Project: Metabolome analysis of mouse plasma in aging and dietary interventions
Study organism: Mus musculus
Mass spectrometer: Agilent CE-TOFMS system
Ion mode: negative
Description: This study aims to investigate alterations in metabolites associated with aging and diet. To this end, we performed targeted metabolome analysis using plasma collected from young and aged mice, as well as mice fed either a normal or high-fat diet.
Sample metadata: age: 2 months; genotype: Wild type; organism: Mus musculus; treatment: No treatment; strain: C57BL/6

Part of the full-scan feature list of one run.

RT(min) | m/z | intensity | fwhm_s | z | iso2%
3.08 | 120.612 | 3.3e3 | 5 | - | -
3.08 | 124.036 | 3.0e3 | 33 | - | -
3.10 | 61.591 | 1.5e3 | 4 | - | -
3.11 | 58.816 | 4.0e3 | 5 | - | -
3.11 | 120.727 | 3.0e3 | 6 | - | -
3.13 | 60.767 | 2.9e3 | 3 | - | -
3.13 | 120.868 | 2.6e3 | 6 | - | -
3.13 | 121.778 | 1.5e3 | 3 | - | -
3.15 | 60.663 | 3.3e3 | 4 | - | -
3.15 | 60.863 | 2.7e3 | 12 | - | -
3.15 | 62.030 | 2.3e3 | 5 | - | -
3.17 | 60.184 | 6.7e3 | 4 | - | -
3.17 | 121.470 | 1.8e3 | 3 | - | -
3.17 | 118.666 | 1.7e3 | 5 | - | -
3.19 | 118.154 | 2.1e3 | 6 | - | -
3.20 | 120.638 | 3.4e3 | 6 | - | -
3.20 | 294.988 | 2.0e3 | 4 | - | -
3.21 | 60.890 | 2.6e3 | 6 | - | -
3.21 | 120.945 | 2.5e3 | 5 | - | -
3.21 | 61.117 | 2.5e3 | 4 | - | -
3.21 | 121.483 | 1.6e3 | 4 | - | -
3.22 | 58.647 | 3.9e3 | 5 | - | -
3.22 | 60.958 | 2.3e3 | 7 | - | -
3.22 | 94.992 | 1.7e3 | 39 | - | -
3.23 | 120.280 | 5.5e3 | 7 | - | -
3.23 | 120.907 | 2.5e3 | 5 | - | -
3.24 | 58.865 | 4.1e3 | 3 | - | -
3.25 | 58.847 | 4.1e3 | 7 | - | -
3.26 | 59.913 | 7.9e3 | 6 | - | -
3.26 | 60.378 | 4.6e3 | 7 | - | -
3.26 | 121.881 | 1.5e3 | 10 | - | -
3.26 | 682.019 | 1.4e3 | 4 | - | -
3.27 | 120.996 | 2.3e3 | 4 | - | -
3.27 | 121.495 | 1.9e3 | 7 | - | -
3.27 | 121.560 | 1.7e3 | 5 | - | -
3.27 | 121.925 | 1.3e3 | 6 | - | -
3.30 | 60.763 | 3.0e3 | 8 | - | -
3.30 | 120.971 | 2.4e3 | 7 | - | -
3.31 | 120.792 | 2.6e3 | 5 | - | -
3.32 | 58.767 | 4.2e3 | 5 | - | -
3.32 | 72.996 | 1.5e3 | 51 | - | -
3.33 | 294.981 | 1.8e3 | 9 | - | -
3.34 | 58.776 | 4.1e3 | 6 | - | -
3.34 | 194.988 | 2.7e3 | 15 | - | -
3.34 | 77.022 | 1.7e3 | 15 | - | -
3.34 | 121.649 | 1.7e3 | 12 | - | -
3.34 | 682.028 | 1.4e3 | 5 | - | -
3.35 | 59.949 | 7.5e3 | 4 | - | -
3.35 | 121.432 | 1.8e3 | 17 | - | -
3.36 | 134.043 | 3.0e3 | 87 | - | -
3.36 | 61.117 | 2.7e3 | 5 | - | -
3.36 | 60.944 | 2.5e3 | 6 | - | -
3.37 | 120.184 | 6.9e3 | 5 | - | -
3.39 | 60.166 | 7.0e3 | 11 | - | -
3.39 | 120.728 | 2.9e3 | 5 | - | -
3.39 | 121.355 | 2.0e3 | 5 | - | -
3.39 | 118.767 | 1.6e3 | 9 | - | -
3.40 | 59.922 | 7.7e3 | 9 | - | -
3.40 | 118.104 | 1.9e3 | 5 | - | -
3.40 | 92.626 | 1.5e3 | 5 | - | -
3.40 | 61.773 | 1.4e3 | 9 | - | -
3.41 | 58.656 | 3.9e3 | 6 | - | -
3.41 | 294.988 | 2.0e3 | 5 | - | -
3.41 | 117.971 | 1.5e3 | 8 | - | -
3.42 | 121.200 | 2.5e3 | 7 | - | -
3.42 | 121.252 | 2.1e3 | 7 | - | -
3.42 | 89.027 | 1.4e3 | 13 | - | -
3.43 | 92.548 | 1.9e3 | 6 | - | -
3.44 | 118.210 | 2.1e3 | 4 | - | -
3.45 | 118.249 | 2.0e3 | 7 | - | -
3.45 | 118.805 | 1.5e3 | 7 | - | -
3.45 | 62.085 | 1.4e3 | 5 | - | -
3.46 | 60.677 | 3.3e3 | 4 | - | -
3.46 | 60.826 | 2.6e3 | 9 | - | -
3.46 | 121.521 | 1.8e3 | 5 | - | -
3.46 | 118.933 | 1.7e3 | 4 | - | -
3.47 | 60.156 | 6.9e3 | 4 | - | -
3.47 | 120.203 | 6.5e3 | 4 | - | -
3.47 | 92.195 | 5.0e3 | 5 | - | -
3.47 | 60.844 | 2.7e3 | 7 | - | -
3.49 | 120.964 | 2.4e3 | 5 | - | -
3.49 | 118.514 | 1.9e3 | 7 | - | -
3.50 | 120.172 | 7.3e3 | 7 | - | -
3.50 | 121.830 | 1.4e3 | 5 | - | -
3.52 | 120.823 | 2.9e3 | 7 | - | -
3.53 | 120.529 | 3.9e3 | 6 | - | -
3.53 | 60.872 | 2.7e3 | 7 | - | -
3.54 | 60.609 | 3.4e3 | 4 | - | -
3.54 | 121.233 | 2.1e3 | 7 | - | -
3.56 | 60.184 | 6.9e3 | 15 | - | -
3.56 | 58.941 | 4.7e3 | 5 | - | -
3.56 | 118.261 | 2.0e3 | 5 | - | -
3.56 | 118.495 | 1.8e3 | 9 | - | -
3.57 | 121.278 | 2.0e3 | 11 | - | -
3.57 | 61.957 | 1.4e3 | 5 | - | -
3.59 | 58.776 | 4.1e3 | 7 | - | -
3.60 | 92.162 | 5.7e3 | 7 | - | -
3.60 | 61.819 | 1.4e3 | 9 | - | -
3.61 | 124.039 | 2.8e3 | 10 | - | -
3.61 | 121.765 | 1.4e3 | 8 | - | -
3.62 | 60.799 | 2.9e3 | 4 | - | -
3.62 | 294.987 | 1.7e3 | 6 | - | -
3.62 | 118.812 | 1.6e3 | 4 | - | -
3.64 | 60.840 | 2.8e3 | 7 | - | -
3.64 | 120.855 | 2.6e3 | 5 | - | -
3.64 | 61.664 | 1.6e3 | 4 | - | -
3.64 | 62.061 | 1.5e3 | 4 | - | -
3.65 | 59.949 | 7.3e3 | 7 | - | -
3.65 | 92.223 | 4.5e3 | 5 | - | -
3.68 | 61.427 | 1.8e3 | 5 | - | -
3.68 | 92.626 | 1.6e3 | 7 | - | -
3.68 | 121.624 | 1.6e3 | 5 | - | -
3.69 | 60.953 | 2.5e3 | 7 | - | -
3.73 | 60.184 | 6.7e3 | 11 | - | -
3.73 | 60.310 | 5.1e3 | 7 | - | -
3.73 | 118.850 | 1.6e3 | 5 | - | -
3.74 | 120.408 | 4.4e3 | 7 | - | -
3.74 | 60.826 | 2.8e3 | 6 | - | -
3.74 | 96.973 | 1.6e3 | 234 | - | -
3.74 | 61.755 | 1.5e3 | 5 | - | -
3.75 | 120.485 | 3.9e3 | 4 | - | -
3.75 | 118.489 | 1.8e3 | 8 | - | -
3.76 | 120.172 | 7.1e3 | 10 | - | -
3.76 | 60.166 | 6.9e3 | 22 | - | -
3.76 | 60.337 | 5.1e3 | 3 | - | -
3.76 | 58.682 | 4.1e3 | 7 | - | -
3.76 | 682.026 | 1.5e3 | 29 | - | -
3.78 | 294.981 | 1.8e3 | 51 | - | -
3.79 | 92.313 | 3.5e3 | 7 | - | -
3.79 | 60.736 | 3.0e3 | 6 | - | -
3.79 | 92.402 | 2.6e3 | 7 | - | -
3.79 | 60.935 | 2.5e3 | 7 | - | -
3.79 | 60.963 | 2.5e3 | 10 | - | -
3.79 | 121.380 | 1.9e3 | 5 | - | -
3.80 | 121.348 | 1.9e3 | 4 | - | -
3.81 | 92.224 | 4.2e3 | 4 | - | -
3.81 | 94.991 | 1.4e3 | 5 | - | -
3.82 | 106.021 | 2.1e3 | 17 | - | -
3.83 | 120.504 | 4.0e3 | 6 | - | -
3.85 | 61.089 | 3.2e3 | 9 | - | -
3.85 | 120.804 | 2.8e3 | 3 | - | -
3.86 | 121.688 | 1.5e3 | 4 | - | -
3.88 | 60.591 | 3.5e3 | 5 | - | -
3.88 | 58.571 | 3.2e3 | 7 | - | -
3.88 | 58.504 | 2.3e3 | 7 | - | -
3.88 | 61.495 | 1.9e3 | 6 | - | -
3.89 | 58.972 | 4.4e3 | 6 | - | -
3.89 | 120.740 | 2.9e3 | 9 | - | -
3.89 | 118.349 | 1.8e3 | 8 | - | -
3.90 | 120.395 | 4.4e3 | 5 | - | -
3.90 | 120.900 | 2.5e3 | 9 | - | -
3.90 | 194.983 | 2.5e3 | 12 | - | -
3.91 | 120.600 | 3.5e3 | 7 | - | -
3.93 | 92.425 | 2.2e3 | 5 | - | -
3.94 | 60.184 | 6.6e3 | 11 | - | -
3.94 | 61.764 | 1.4e3 | 4 | - | -
3.95 | 118.292 | 2.2e3 | 6 | - | -
3.96 | 121.271 | 2.1e3 | 5 | - | -
3.96 | 682.028 | 1.5e3 | 7 | - | -
3.98 | 60.699 | 3.2e3 | 3 | - | -
3.98 | 61.545 | 1.7e3 | 9 | - | -
3.99 | 77.022 | 1.5e3 | 6 | - | -
4.00 | 91.035 | 2.2e3 | 5 | - | -
4.00 | 94.992 | 1.4e3 | 6 | - | -
4.01 | 92.291 | 3.4e3 | 15 | - | -
4.01 | 106.025 | 2.0e3 | 21 | - | -
4.01 | 121.470 | 1.9e3 | 7 | - | -
4.02 | 60.491 | 4.1e3 | 4 | - | -
4.03 | 92.190 | 4.7e3 | 7 | - | -
4.03 | 58.855 | 4.2e3 | 5 | - | -
4.03 | 60.532 | 3.8e3 | 7 | - | -
4.03 | 60.912 | 2.5e3 | 3 | - | -
4.03 | 61.376 | 1.9e3 | 5 | - | -
4.03 | 92.587 | 1.8e3 | 5 | - | -
4.04 | 61.308 | 2.1e3 | 9 | - | -
4.05 | 120.536 | 3.9e3 | 7 | - | -
4.05 | 92.447 | 2.2e3 | 3 | - | -
4.05 | 61.454 | 2.0e3 | 6 | - | -
4.05 | 61.673 | 1.6e3 | 6 | - | -
4.05 | 72.993 | 1.5e3 | 27 | - | -
4.06 | 92.217 | 4.8e3 | 14 | - | -
4.06 | 58.829 | 4.0e3 | 5 | - | -
4.08 | 58.937 | 4.5e3 | 12 | - | -
4.08 | 60.726 | 2.9e3 | 6 | - | -
4.08 | 92.369 | 2.9e3 | 7 | - | -
4.08 | 121.868 | 1.4e3 | 8 | - | -
4.09 | 120.951 | 2.4e3 | 9 | - | -
4.10 | 61.605 | 1.6e3 | 4 | - | -
4.10 | 96.973 | 1.4e3 | 13 | - | -
4.11 | 60.428 | 4.6e3 | 3 | - | -
4.11 | 118.735 | 1.7e3 | 7 | - | -
4.11 | 61.691 | 1.6e3 | 6 | - | -
4.11 | 61.847 | 1.5e3 | 6 | - | -
4.11 | 164.055 | 1.4e3 | 24 | - | -
4.11 | 92.683 | 1.4e3 | 9 | - | -
4.13 | 60.211 | 6.2e3 | 6 | - | -
4.13 | 118.388 | 1.9e3 | 4 | - | -
4.13 | 118.894 | 1.5e3 | 5 | - | -
4.14 | 120.172 | 7.1e3 | 9 | - | -
4.14 | 122.041 | 2.7e3 | 7 | - | -
